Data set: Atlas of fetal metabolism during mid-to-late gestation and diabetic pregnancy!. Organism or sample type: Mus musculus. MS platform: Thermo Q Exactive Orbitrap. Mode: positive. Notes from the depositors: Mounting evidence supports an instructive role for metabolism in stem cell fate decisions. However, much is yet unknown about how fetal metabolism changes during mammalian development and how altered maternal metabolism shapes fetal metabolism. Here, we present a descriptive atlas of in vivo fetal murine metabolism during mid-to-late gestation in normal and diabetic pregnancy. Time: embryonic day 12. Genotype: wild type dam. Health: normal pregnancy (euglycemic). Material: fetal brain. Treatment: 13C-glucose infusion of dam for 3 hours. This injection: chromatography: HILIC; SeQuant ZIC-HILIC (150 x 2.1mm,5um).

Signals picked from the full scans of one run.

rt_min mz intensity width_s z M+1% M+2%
2.33 272.2937 1.1e5 43 - - -
2.33 79.0215 9.7e4 247 - - -
2.33 71.0849 8.7e4 19 - - -
2.33 192.0897 7.3e4 22 - - -
2.33 321.2576 6.0e4 16 - - -
2.33 340.3305 5.2e4 34 - - -
2.38 192.0680 1.4e5 52 - - -
2.38 383.3248 1.1e5 74 - - -
2.44 192.1307 1.2e5 22 - - -
2.44 101.0709 6.1e4 22 - - -
2.44 218.1740 5.7e4 25 - - -
2.49 282.2194 2.2e5 9 - - -
2.49 223.1164 9.9e4 34 - - -
2.49 203.1459 3.5e4 16 - - -
2.54 146.9796 1.5e5 40 - - -
2.54 159.1121 7.7e4 68 - - -
2.54 130.0858 6.6e4 37 - - -
2.54 299.2963 6.0e4 19 - - -
2.60 400.2420 1.2e5 155 - - -
2.60 240.1416 1.1e5 130 - - -
2.60 404.3248 1.0e5 25 - - -
2.60 161.0913 8.1e4 37 - - -
2.60 237.1949 3.7e4 270 - - -
2.65 214.1539 1.5e5 43 - - -
2.65 380.0850 5.4e4 44 - - -
2.65 183.1008 4.3e4 47 - - -
2.65 154.0491 4.1e4 28 - - -
2.65 124.0519 3.6e4 12 - - -
2.70 176.1273 1.8e5 34 - - -
2.70 155.0807 6.0e4 28 - - -
2.70 262.0227 5.6e4 40 - - -
2.70 148.0419 3.9e4 40 - - -
2.70 207.1231 3.4e4 114 - - -
2.70 509.1824 3.3e4 22 - - -
2.70 201.1113 2.8e4 56 - - -
2.75 210.1091 1.8e5 53 - - -
2.75 250.0923 1.1e5 31 - - -
2.75 234.1326 9.4e4 87 - - -
2.75 291.1899 9.1e4 28 - - -
2.75 170.0917 6.9e4 34 - - -
